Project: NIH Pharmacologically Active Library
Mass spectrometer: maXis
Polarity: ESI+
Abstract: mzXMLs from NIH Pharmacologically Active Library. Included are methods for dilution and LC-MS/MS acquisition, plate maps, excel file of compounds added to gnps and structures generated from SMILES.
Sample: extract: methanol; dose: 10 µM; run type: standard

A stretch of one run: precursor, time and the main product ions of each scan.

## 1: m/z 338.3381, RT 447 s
mass=97.102 | intensity=85
mass=105.070 | intensity=90
mass=106.062 | intensity=81
mass=123.117 | intensity=100
mass=132.068 | intensity=88
mass=143.069 | intensity=98
mass=176.139 | intensity=81
mass=183.114 | intensity=88
mass=185.121 | intensity=83
mass=198.180 | intensity=81
mass=202.156 | intensity=90
mass=207.185 | intensity=90
mass=212.859 | intensity=90
mass=247.238 | intensity=88

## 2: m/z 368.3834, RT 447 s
mass=105.064 | intensity=51
mass=123.077 | intensity=49
mass=128.048 | intensity=48
mass=129.055 | intensity=58
mass=130.161 | intensity=100
mass=139.132 | intensity=52
mass=144.949 | intensity=53
mass=149.136 | intensity=52
mass=184.172 | intensity=53
mass=234.213 | intensity=50
mass=239.149 | intensity=67
mass=312.322 | intensity=70
mass=321.220 | intensity=49
mass=351.138 | intensity=57

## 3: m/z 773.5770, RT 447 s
mass=96.093 | intensity=23
mass=133.100 | intensity=26
mass=148.078 | intensity=23
mass=163.107 | intensity=35
mass=177.125 | intensity=24
mass=184.904 | intensity=26
mass=218.868 | intensity=25
mass=219.174 | intensity=80
mass=221.178 | intensity=25
mass=298.203 | intensity=33
mass=478.287 | intensity=27
mass=591.015 | intensity=26
mass=771.469 | intensity=35
mass=773.584 | intensity=100

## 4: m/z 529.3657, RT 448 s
mass=108.008 | intensity=17
mass=176.141 | intensity=18
mass=197.973 | intensity=19
mass=213.088 | intensity=18
mass=228.206 | intensity=16
mass=271.199 | intensity=16
mass=312.293 | intensity=18
mass=361.250 | intensity=19
mass=389.045 | intensity=17
mass=509.355 | intensity=19
mass=514.182 | intensity=19
mass=527.424 | intensity=24
mass=527.466 | intensity=16
mass=529.366 | intensity=100

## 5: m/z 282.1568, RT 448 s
mass=106.964 | intensity=13
mass=107.048 | intensity=14
mass=109.053 | intensity=13
mass=120.055 | intensity=34
mass=134.096 | intensity=13
mass=135.109 | intensity=18
mass=183.072 | intensity=21
mass=197.785 | intensity=13
mass=198.125 | intensity=14
mass=209.097 | intensity=16
mass=210.116 | intensity=15
mass=226.096 | intensity=100
mass=227.096 | intensity=15
mass=282.157 | intensity=18

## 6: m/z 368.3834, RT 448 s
mass=95.056 | intensity=51
mass=121.037 | intensity=94
mass=121.100 | intensity=54
mass=126.123 | intensity=57
mass=130.162 | intensity=100
mass=148.112 | intensity=56
mass=161.894 | intensity=62
mass=190.964 | intensity=76
mass=194.998 | intensity=51
mass=203.145 | intensity=49
mass=269.167 | intensity=48
mass=293.833 | intensity=57
mass=312.194 | intensity=58
mass=355.748 | intensity=75

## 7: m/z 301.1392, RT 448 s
mass=66.017 | intensity=77
mass=117.105 | intensity=51
mass=123.099 | intensity=49
mass=167.084 | intensity=59
mass=171.098 | intensity=53
mass=190.115 | intensity=51
mass=198.090 | intensity=47
mass=201.099 | intensity=71
mass=204.173 | intensity=54
mass=212.235 | intensity=61
mass=230.152 | intensity=62
mass=285.194 | intensity=54
mass=286.218 | intensity=62
mass=299.205 | intensity=100

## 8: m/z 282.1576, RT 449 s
mass=107.047 | intensity=45
mass=120.055 | intensity=24
mass=154.061 | intensity=23
mass=161.047 | intensity=27
mass=163.107 | intensity=20
mass=170.094 | intensity=30
mass=180.081 | intensity=29
mass=181.072 | intensity=27
mass=183.071 | intensity=39
mass=185.119 | intensity=26
mass=197.089 | intensity=24
mass=226.097 | intensity=100
mass=227.103 | intensity=22
mass=267.127 | intensity=21

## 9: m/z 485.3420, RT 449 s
mass=105.064 | intensity=21
mass=136.120 | intensity=20
mass=145.102 | intensity=16
mass=159.115 | intensity=18
mass=161.133 | intensity=18
mass=173.127 | intensity=17
mass=186.883 | intensity=16
mass=207.127 | intensity=20
mass=297.173 | intensity=20
mass=362.219 | intensity=17
mass=390.306 | intensity=16
mass=483.359 | intensity=21
mass=483.413 | intensity=20
mass=485.341 | intensity=100

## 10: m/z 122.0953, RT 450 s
mass=106.068 | intensity=100
mass=107.072 | intensity=44
mass=122.099 | intensity=38

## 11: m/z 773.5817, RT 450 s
mass=108.080 | intensity=22
mass=163.113 | intensity=20
mass=219.172 | intensity=100
mass=220.176 | intensity=18
mass=221.178 | intensity=27
mass=247.100 | intensity=19
mass=414.361 | intensity=18
mass=427.881 | intensity=19
mass=495.272 | intensity=19
mass=547.494 | intensity=19
mass=633.398 | intensity=20
mass=670.956 | intensity=22
mass=771.467 | intensity=25
mass=773.578 | intensity=100

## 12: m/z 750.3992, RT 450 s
mass=371.207 | intensity=17
mass=380.227 | intensity=15
mass=388.213 | intensity=16
mass=531.334 | intensity=16
mass=567.358 | intensity=17
mass=631.409 | intensity=31
mass=693.359 | intensity=27
mass=693.396 | intensity=17
mass=694.351 | intensity=27
mass=695.341 | intensity=27
mass=709.374 | intensity=100
mass=710.386 | intensity=35
mass=711.368 | intensity=41
mass=712.378 | intensity=17

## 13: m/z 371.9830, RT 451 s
mass=121.039 | intensity=100
mass=146.089 | intensity=45
mass=147.967 | intensity=46
mass=159.113 | intensity=41
mass=162.056 | intensity=43
mass=172.944 | intensity=44
mass=178.915 | intensity=45
mass=231.008 | intensity=41
mass=234.933 | intensity=49
mass=244.165 | intensity=45
mass=300.159 | intensity=42
mass=304.735 | intensity=44
mass=309.976 | intensity=52
mass=369.423 | intensity=43

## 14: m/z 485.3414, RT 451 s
mass=119.082 | intensity=35
mass=122.094 | intensity=34
mass=126.934 | intensity=38
mass=163.153 | intensity=40
mass=183.114 | intensity=35
mass=201.173 | intensity=32
mass=218.860 | intensity=32
mass=248.893 | intensity=36
mass=252.081 | intensity=40
mass=265.054 | intensity=50
mass=270.812 | intensity=37
mass=482.431 | intensity=40
mass=483.345 | intensity=49
mass=485.343 | intensity=100

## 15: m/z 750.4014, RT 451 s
mass=210.190 | intensity=26
mass=219.098 | intensity=33
mass=294.277 | intensity=28
mass=347.114 | intensity=28
mass=380.250 | intensity=28
mass=403.147 | intensity=29
mass=410.776 | intensity=30
mass=465.180 | intensity=33
mass=507.282 | intensity=32
mass=693.352 | intensity=53
mass=696.363 | intensity=32
mass=709.376 | intensity=100
mass=710.380 | intensity=96
mass=711.373 | intensity=60

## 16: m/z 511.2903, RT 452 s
mass=135.119 | intensity=16
mass=152.109 | intensity=16
mass=184.899 | intensity=15
mass=215.106 | intensity=18
mass=218.759 | intensity=16
mass=238.943 | intensity=13
mass=264.910 | intensity=13
mass=275.114 | intensity=67
mass=315.838 | intensity=19
mass=337.090 | intensity=13
mass=456.404 | intensity=14
mass=467.345 | intensity=17
mass=469.379 | intensity=23
mass=511.296 | intensity=100

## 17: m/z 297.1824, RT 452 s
mass=153.956 | intensity=82
mass=154.067 | intensity=66
mass=167.859 | intensity=70
mass=171.106 | intensity=71
mass=174.095 | intensity=100
mass=198.127 | intensity=91
mass=199.851 | intensity=82
mass=226.945 | intensity=68
mass=229.145 | intensity=79
mass=237.110 | intensity=86
mass=254.181 | intensity=89
mass=259.059 | intensity=73
mass=269.115 | intensity=73
mass=279.106 | intensity=96

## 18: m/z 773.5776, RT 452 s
mass=81.016 | intensity=11
mass=163.116 | intensity=12
mass=180.982 | intensity=10
mass=219.174 | intensity=71
mass=220.178 | intensity=22
mass=288.035 | intensity=11
mass=453.161 | intensity=10
mass=455.302 | intensity=14
mass=479.019 | intensity=11
mass=510.359 | intensity=11
mass=519.527 | intensity=10
mass=716.492 | intensity=12
mass=770.479 | intensity=12
mass=773.587 | intensity=100

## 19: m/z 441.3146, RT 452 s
mass=118.161 | intensity=46
mass=120.980 | intensity=53
mass=151.102 | intensity=51
mass=164.925 | intensity=40
mass=173.198 | intensity=55
mass=177.163 | intensity=44
mass=184.975 | intensity=43
mass=243.214 | intensity=39
mass=244.193 | intensity=47
mass=259.027 | intensity=39
mass=278.153 | intensity=52
mass=415.262 | intensity=45
mass=420.229 | intensity=44
mass=441.316 | intensity=100

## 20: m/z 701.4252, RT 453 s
mass=137.006 | intensity=36
mass=184.887 | intensity=33
mass=339.274 | intensity=31
mass=441.220 | intensity=38
mass=496.274 | intensity=29
mass=525.961 | intensity=26
mass=645.370 | intensity=100
mass=646.180 | intensity=36
mass=646.367 | intensity=33
mass=647.368 | intensity=29
mass=677.531 | intensity=28
mass=698.463 | intensity=28
mass=699.474 | intensity=32
mass=701.421 | intensity=33

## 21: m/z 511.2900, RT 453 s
mass=95.089 | intensity=17
mass=104.976 | intensity=18
mass=105.070 | intensity=18
mass=121.096 | intensity=15
mass=122.096 | intensity=15
mass=143.012 | intensity=15
mass=183.120 | intensity=15
mass=229.157 | intensity=30
mass=229.193 | intensity=18
mass=243.208 | intensity=17
mass=275.028 | intensity=15
mass=275.117 | intensity=52
mass=306.150 | intensity=15
mass=511.288 | intensity=100

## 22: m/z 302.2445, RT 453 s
mass=91.053 | intensity=9
mass=174.085 | intensity=7
mass=187.100 | intensity=9
mass=202.134 | intensity=8
mass=216.844 | intensity=8
mass=230.148 | intensity=21
mass=231.104 | intensity=8
mass=231.158 | intensity=15
mass=245.182 | intensity=12
mass=272.195 | intensity=11
mass=277.176 | intensity=7
mass=286.215 | intensity=55
mass=287.221 | intensity=25
mass=302.245 | intensity=100

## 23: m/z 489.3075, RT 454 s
mass=95.095 | intensity=26
mass=139.137 | intensity=25
mass=147.121 | intensity=25
mass=149.131 | intensity=28
mass=151.107 | intensity=27
mass=161.077 | intensity=28
mass=194.113 | intensity=26
mass=273.261 | intensity=28
mass=314.213 | intensity=27
mass=377.197 | intensity=27
mass=393.225 | intensity=25
mass=487.252 | intensity=33
mass=487.375 | intensity=30
mass=487.385 | intensity=100

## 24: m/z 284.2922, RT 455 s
mass=100.071 | intensity=14
mass=102.089 | intensity=19
mass=107.094 | intensity=13
mass=109.105 | intensity=13
mass=130.127 | intensity=17
mass=145.081 | intensity=13
mass=167.164 | intensity=13
mass=172.115 | intensity=13
mass=184.112 | intensity=16
mass=211.123 | intensity=13
mass=211.149 | intensity=15
mass=212.870 | intensity=16
mass=233.021 | intensity=14
mass=284.294 | intensity=100

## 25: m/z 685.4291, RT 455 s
mass=121.019 | intensity=14
mass=157.893 | intensity=11
mass=213.140 | intensity=12
mass=247.905 | intensity=12
mass=298.280 | intensity=15
mass=336.702 | intensity=12
mass=503.345 | intensity=13
mass=517.383 | intensity=12
mass=519.264 | intensity=28
mass=524.566 | intensity=14
mass=619.389 | intensity=12
mass=665.447 | intensity=12
mass=683.415 | intensity=22
mass=685.437 | intensity=100

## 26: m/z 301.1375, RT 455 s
mass=112.060 | intensity=29
mass=124.966 | intensity=28
mass=171.119 | intensity=33
mass=174.093 | intensity=30
mass=188.104 | intensity=39
mass=191.025 | intensity=28
mass=212.003 | intensity=28
mass=216.144 | intensity=29
mass=249.044 | intensity=27
mass=258.194 | intensity=29
mass=273.202 | intensity=34
mass=286.216 | intensity=100
mass=287.221 | intensity=39
mass=299.218 | intensity=28

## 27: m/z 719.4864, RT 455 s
mass=220.169 | intensity=14
mass=226.951 | intensity=16
mass=252.875 | intensity=13
mass=278.133 | intensity=17
mass=345.177 | intensity=14
mass=388.853 | intensity=17
mass=393.072 | intensity=17
mass=495.282 | intensity=14
mass=497.277 | intensity=15
mass=498.272 | intensity=18
mass=519.256 | intensity=15
mass=607.379 | intensity=21
mass=661.432 | intensity=15
mass=719.490 | intensity=100

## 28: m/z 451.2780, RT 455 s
mass=95.087 | intensity=37
mass=114.088 | intensity=24
mass=175.110 | intensity=25
mass=187.011 | intensity=26
mass=199.938 | intensity=26
mass=217.125 | intensity=24
mass=226.277 | intensity=38
mass=253.103 | intensity=29
mass=253.132 | intensity=27
mass=273.196 | intensity=26
mass=284.167 | intensity=25
mass=335.112 | intensity=33
mass=436.492 | intensity=31
mass=451.279 | intensity=100

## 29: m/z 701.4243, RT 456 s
mass=226.952 | intensity=36
mass=228.139 | intensity=23
mass=297.352 | intensity=24
mass=335.236 | intensity=27
mass=365.279 | intensity=23
mass=401.279 | intensity=26
mass=479.273 | intensity=24
mass=497.295 | intensity=25
mass=589.313 | intensity=22
mass=629.077 | intensity=26
mass=629.327 | intensity=33
mass=645.368 | intensity=100
mass=646.366 | intensity=39
mass=701.414 | intensity=31

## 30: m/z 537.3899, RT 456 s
mass=208.991 | intensity=13
mass=232.921 | intensity=14
mass=280.885 | intensity=15
mass=441.207 | intensity=20
mass=483.270 | intensity=20
mass=484.280 | intensity=18
mass=484.331 | intensity=15
mass=497.278 | intensity=89
mass=498.281 | intensity=39
mass=499.284 | intensity=22
mass=518.452 | intensity=14
mass=534.091 | intensity=14
mass=535.343 | intensity=24
mass=537.391 | intensity=100

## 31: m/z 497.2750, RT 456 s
mass=250.142 | intensity=16
mass=289.104 | intensity=28
mass=319.788 | intensity=18
mass=331.163 | intensity=16
mass=340.170 | intensity=18
mass=344.349 | intensity=17
mass=354.375 | intensity=21
mass=441.216 | intensity=79
mass=442.212 | intensity=42
mass=479.276 | intensity=17
mass=494.559 | intensity=36
mass=495.265 | intensity=18
mass=495.320 | intensity=16
mass=497.275 | intensity=100

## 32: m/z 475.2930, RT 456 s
mass=163.152 | intensity=6
mass=175.012 | intensity=7
mass=251.046 | intensity=100
mass=252.047 | intensity=9
mass=289.095 | intensity=7
mass=307.109 | intensity=59
mass=308.111 | intensity=22
mass=345.165 | intensity=13
mass=346.167 | intensity=5
mass=363.171 | intensity=22
mass=364.171 | intensity=27
mass=401.218 | intensity=23
mass=402.224 | intensity=10
mass=473.378 | intensity=5

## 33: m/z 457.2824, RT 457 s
mass=107.077 | intensity=9
mass=132.094 | intensity=10
mass=213.063 | intensity=8
mass=233.042 | intensity=11
mass=280.241 | intensity=9
mass=289.098 | intensity=56
mass=290.106 | intensity=14
mass=291.098 | intensity=12
mass=345.160 | intensity=58
mass=346.162 | intensity=18
mass=379.781 | intensity=8
mass=399.204 | intensity=9
mass=401.225 | intensity=100
mass=402.228 | intensity=24

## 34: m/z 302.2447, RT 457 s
mass=134.061 | intensity=4
mass=174.089 | intensity=7
mass=174.128 | intensity=5
mass=202.118 | intensity=6
mass=212.234 | intensity=5
mass=230.151 | intensity=10
mass=232.166 | intensity=4
mass=245.175 | intensity=5
mass=272.202 | intensity=19
mass=273.200 | intensity=4
mass=286.215 | intensity=87
mass=287.222 | intensity=33
mass=288.225 | intensity=6
mass=302.246 | intensity=100

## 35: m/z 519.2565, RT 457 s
mass=108.029 | intensity=6
mass=251.048 | intensity=7
mass=425.833 | intensity=6
mass=439.149 | intensity=6
mass=464.833 | intensity=6
mass=478.287 | intensity=6
mass=479.268 | intensity=70
mass=480.269 | intensity=33
mass=481.370 | intensity=6
mass=516.367 | intensity=7
mass=516.795 | intensity=6
mass=517.353 | intensity=9
mass=517.367 | intensity=6
mass=519.259 | intensity=100

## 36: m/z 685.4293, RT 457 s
mass=132.103 | intensity=21
mass=220.180 | intensity=20
mass=224.028 | intensity=16
mass=254.178 | intensity=15
mass=262.857 | intensity=15
mass=281.846 | intensity=15
mass=302.257 | intensity=19
mass=317.255 | intensity=17
mass=421.282 | intensity=22
mass=479.289 | intensity=14
mass=519.262 | intensity=41
mass=600.002 | intensity=15
mass=683.422 | intensity=15
mass=685.435 | intensity=100

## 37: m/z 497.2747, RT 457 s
mass=141.090 | intensity=14
mass=161.100 | intensity=14
mass=175.145 | intensity=11
mass=205.955 | intensity=14
mass=245.217 | intensity=12
mass=254.114 | intensity=11
mass=264.301 | intensity=13
mass=298.361 | intensity=13
mass=312.163 | intensity=15
mass=385.149 | intensity=13
mass=441.212 | intensity=66
mass=442.216 | intensity=20
mass=495.296 | intensity=12
mass=497.278 | intensity=100

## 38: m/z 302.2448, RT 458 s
mass=196.042 | intensity=5
mass=212.238 | intensity=12
mass=226.070 | intensity=5
mass=229.143 | intensity=7
mass=230.152 | intensity=12
mass=245.177 | intensity=6
mass=257.179 | intensity=6
mass=260.205 | intensity=5
mass=272.200 | intensity=19
mass=286.214 | intensity=63
mass=287.220 | intensity=28
mass=288.228 | intensity=8
mass=289.228 | intensity=7
mass=302.246 | intensity=100

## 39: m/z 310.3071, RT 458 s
mass=97.101 | intensity=46
mass=107.087 | intensity=57
mass=123.112 | intensity=59
mass=125.091 | intensity=46
mass=127.059 | intensity=61
mass=128.145 | intensity=56
mass=181.161 | intensity=49
mass=185.088 | intensity=71
mass=185.113 | intensity=100
mass=185.208 | intensity=49
mass=195.062 | intensity=63
mass=210.118 | intensity=48
mass=223.019 | intensity=47
mass=294.188 | intensity=59

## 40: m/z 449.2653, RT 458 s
mass=93.062 | intensity=28
mass=123.123 | intensity=28
mass=125.066 | intensity=29
mass=133.063 | intensity=29
mass=137.127 | intensity=28
mass=156.074 | intensity=30
mass=168.972 | intensity=32
mass=195.160 | intensity=29
mass=250.107 | intensity=31
mass=252.138 | intensity=31
mass=281.078 | intensity=57
mass=345.865 | intensity=29
mass=392.239 | intensity=32
mass=449.262 | intensity=100

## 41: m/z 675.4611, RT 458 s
mass=185.105 | intensity=11
mass=266.110 | intensity=11
mass=333.358 | intensity=13
mass=341.121 | intensity=12
mass=348.294 | intensity=11
mass=381.123 | intensity=11
mass=519.256 | intensity=16
mass=520.259 | intensity=19
mass=537.392 | intensity=16
mass=538.411 | intensity=13
mass=603.800 | intensity=12
mass=672.643 | intensity=13
mass=672.927 | intensity=11
mass=675.463 | intensity=100

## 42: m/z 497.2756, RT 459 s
mass=161.133 | intensity=7
mass=170.076 | intensity=8
mass=185.129 | intensity=8
mass=190.077 | intensity=8
mass=199.142 | intensity=8
mass=235.049 | intensity=11
mass=251.036 | intensity=7
mass=345.299 | intensity=9
mass=379.264 | intensity=7
mass=441.216 | intensity=36
mass=442.214 | intensity=18
mass=495.261 | intensity=14
mass=495.345 | intensity=11
mass=497.278 | intensity=100

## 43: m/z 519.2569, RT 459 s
mass=155.089 | intensity=5
mass=177.091 | intensity=5
mass=251.042 | intensity=8
mass=283.124 | intensity=5
mass=307.100 | intensity=7
mass=308.117 | intensity=8
mass=360.384 | intensity=5
mass=363.174 | intensity=6
mass=364.165 | intensity=6
mass=449.900 | intensity=5
mass=477.329 | intensity=5
mass=481.338 | intensity=6
mass=488.311 | intensity=5
mass=519.257 | intensity=100

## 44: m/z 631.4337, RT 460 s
mass=116.147 | intensity=13
mass=166.069 | intensity=16
mass=188.082 | intensity=13
mass=202.091 | intensity=15
mass=223.061 | intensity=13
mass=226.046 | intensity=13
mass=254.165 | intensity=16
mass=298.158 | intensity=14
mass=563.363 | intensity=13
mass=589.027 | intensity=13
mass=628.394 | intensity=18
mass=628.881 | intensity=13
mass=629.754 | intensity=16
mass=631.437 | intensity=100

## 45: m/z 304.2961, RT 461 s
mass=91.053 | intensity=29
mass=92.051 | intensity=16
mass=114.970 | intensity=17
mass=144.080 | intensity=14
mass=162.954 | intensity=18
mass=172.109 | intensity=24
mass=181.866 | intensity=21
mass=183.103 | intensity=22
mass=203.923 | intensity=17
mass=205.076 | intensity=17
mass=212.237 | intensity=100
mass=213.239 | intensity=17
mass=272.229 | intensity=19
mass=274.133 | intensity=18

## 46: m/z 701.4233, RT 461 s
mass=117.090 | intensity=25
mass=121.089 | intensity=23
mass=204.173 | intensity=26
mass=243.127 | intensity=26
mass=428.247 | intensity=25
mass=477.181 | intensity=32
mass=500.682 | intensity=26
mass=519.284 | intensity=23
mass=589.308 | intensity=58
mass=621.440 | intensity=23
mass=645.370 | intensity=100
mass=646.360 | intensity=58
mass=657.511 | intensity=24
mass=699.481 | intensity=52

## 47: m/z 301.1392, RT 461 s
mass=143.996 | intensity=81
mass=156.883 | intensity=89
mass=158.085 | intensity=79
mass=169.089 | intensity=85
mass=170.097 | intensity=83
mass=172.123 | intensity=100
mass=187.076 | intensity=81
mass=198.128 | intensity=81
mass=212.110 | intensity=81
mass=212.140 | intensity=85
mass=212.235 | intensity=96
mass=218.106 | intensity=81
mass=224.749 | intensity=87
mass=286.142 | intensity=85

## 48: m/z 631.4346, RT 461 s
mass=91.053 | intensity=23
mass=201.941 | intensity=28
mass=204.241 | intensity=27
mass=225.046 | intensity=26
mass=227.038 | intensity=26
mass=266.996 | intensity=27
mass=282.043 | intensity=25
mass=286.005 | intensity=24
mass=431.366 | intensity=28
mass=520.256 | intensity=26
mass=543.231 | intensity=27
mass=587.383 | intensity=24
mass=629.477 | intensity=25
mass=631.433 | intensity=100

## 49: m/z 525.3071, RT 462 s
mass=147.116 | intensity=20
mass=159.108 | intensity=18
mass=199.162 | intensity=18
mass=229.154 | intensity=23
mass=275.116 | intensity=55
mass=276.114 | intensity=18
mass=319.239 | intensity=19
mass=328.134 | intensity=22
mass=480.444 | intensity=18
mass=481.278 | intensity=39
mass=522.593 | intensity=17
mass=523.384 | intensity=46
mass=523.605 | intensity=21
mass=525.309 | intensity=100

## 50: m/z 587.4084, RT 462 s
mass=115.055 | intensity=18
mass=121.109 | intensity=15
mass=137.131 | intensity=17
mass=219.171 | intensity=25
mass=247.197 | intensity=16
mass=284.072 | intensity=14
mass=307.112 | intensity=14
mass=364.001 | intensity=17
mass=509.341 | intensity=14
mass=519.258 | intensity=25
mass=549.434 | intensity=15
mass=555.464 | intensity=17
mass=585.603 | intensity=17
mass=587.408 | intensity=100

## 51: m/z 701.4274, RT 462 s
mass=187.075 | intensity=31
mass=188.071 | intensity=53
mass=226.151 | intensity=41
mass=240.833 | intensity=32
mass=497.267 | intensity=36
mass=509.921 | intensity=33
mass=529.390 | intensity=32
mass=589.301 | intensity=70
mass=601.386 | intensity=32
mass=645.374 | intensity=100
mass=646.372 | intensity=59
mass=657.428 | intensity=32
mass=658.436 | intensity=39
mass=699.493 | intensity=58

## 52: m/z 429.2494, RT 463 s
mass=107.048 | intensity=27
mass=160.116 | intensity=23
mass=175.155 | intensity=31
mass=200.112 | intensity=30
mass=200.143 | intensity=26
mass=252.005 | intensity=25
mass=272.906 | intensity=38
mass=293.128 | intensity=100
mass=293.161 | intensity=31
mass=293.202 | intensity=24
mass=294.123 | intensity=34
mass=311.130 | intensity=30
mass=374.250 | intensity=25
mass=413.353 | intensity=36

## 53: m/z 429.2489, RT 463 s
mass=129.071 | intensity=54
mass=147.121 | intensity=69
mass=149.126 | intensity=67
mass=183.130 | intensity=58
mass=205.164 | intensity=58
mass=213.111 | intensity=60
mass=216.129 | intensity=55
mass=259.165 | intensity=67
mass=260.146 | intensity=59
mass=274.200 | intensity=63
mass=293.120 | intensity=81
mass=339.194 | intensity=55
mass=394.201 | intensity=82
mass=427.415 | intensity=100

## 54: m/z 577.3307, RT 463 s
mass=109.102 | intensity=14
mass=113.110 | intensity=17
mass=133.084 | intensity=12
mass=162.957 | intensity=12
mass=178.931 | intensity=12
mass=204.091 | intensity=20
mass=218.995 | intensity=19
mass=223.953 | intensity=20
mass=240.959 | intensity=100
mass=242.955 | intensity=19
mass=409.140 | intensity=24
mass=410.139 | intensity=13
mass=535.402 | intensity=13
mass=575.394 | intensity=19

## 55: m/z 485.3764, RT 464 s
mass=121.085 | intensity=20
mass=133.103 | intensity=29
mass=149.134 | intensity=27
mass=159.108 | intensity=20
mass=171.124 | intensity=19
mass=232.201 | intensity=21
mass=302.204 | intensity=19
mass=373.250 | intensity=22
mass=375.156 | intensity=23
mass=388.201 | intensity=23
mass=419.157 | intensity=22
mass=463.237 | intensity=23
mass=483.358 | intensity=43
mass=485.379 | intensity=100

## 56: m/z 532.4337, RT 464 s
mass=95.083 | intensity=96
mass=104.999 | intensity=54
mass=110.944 | intensity=66
mass=115.017 | intensity=57
mass=153.174 | intensity=56
mass=239.091 | intensity=56
mass=251.038 | intensity=90
mass=301.080 | intensity=69
mass=363.171 | intensity=100
mass=392.334 | intensity=69
mass=510.812 | intensity=61
mass=529.446 | intensity=62
mass=530.429 | intensity=86
mass=530.495 | intensity=56

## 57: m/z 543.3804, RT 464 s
mass=91.053 | intensity=76
mass=109.109 | intensity=75
mass=184.879 | intensity=75
mass=236.201 | intensity=89
mass=242.203 | intensity=76
mass=287.063 | intensity=84
mass=360.237 | intensity=84
mass=438.132 | intensity=78
mass=459.428 | intensity=78
mass=497.401 | intensity=81
mass=515.827 | intensity=78
mass=540.390 | intensity=86
mass=540.404 | intensity=100
mass=541.438 | intensity=83

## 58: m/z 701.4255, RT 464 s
mass=117.090 | intensity=20
mass=173.085 | intensity=23
mass=175.071 | intensity=22
mass=176.023 | intensity=23
mass=187.070 | intensity=31
mass=225.039 | intensity=20
mass=492.119 | intensity=20
mass=580.730 | intensity=26
mass=589.301 | intensity=100
mass=591.297 | intensity=22
mass=645.366 | intensity=75
mass=646.382 | intensity=27
mass=657.430 | intensity=26
mass=701.433 | intensity=26

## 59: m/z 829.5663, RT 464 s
mass=221.918 | intensity=16
mass=277.105 | intensity=16
mass=341.272 | intensity=16
mass=492.809 | intensity=15
mass=537.383 | intensity=25
mass=611.061 | intensity=17
mass=687.434 | intensity=23
mass=716.417 | intensity=19
mass=727.504 | intensity=19
mass=754.503 | intensity=25
mass=755.500 | intensity=100
mass=756.499 | intensity=67
mass=757.509 | intensity=29
mass=829.564 | intensity=25

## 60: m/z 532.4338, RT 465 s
mass=115.020 | intensity=37
mass=117.062 | intensity=29
mass=133.035 | intensity=27
mass=138.160 | intensity=25
mass=143.015 | intensity=100
mass=198.141 | intensity=28
mass=211.757 | intensity=31
mass=224.120 | intensity=29
mass=271.140 | intensity=26
mass=290.801 | intensity=26
mass=384.407 | intensity=26
mass=387.182 | intensity=31
mass=529.377 | intensity=40
mass=530.422 | intensity=36
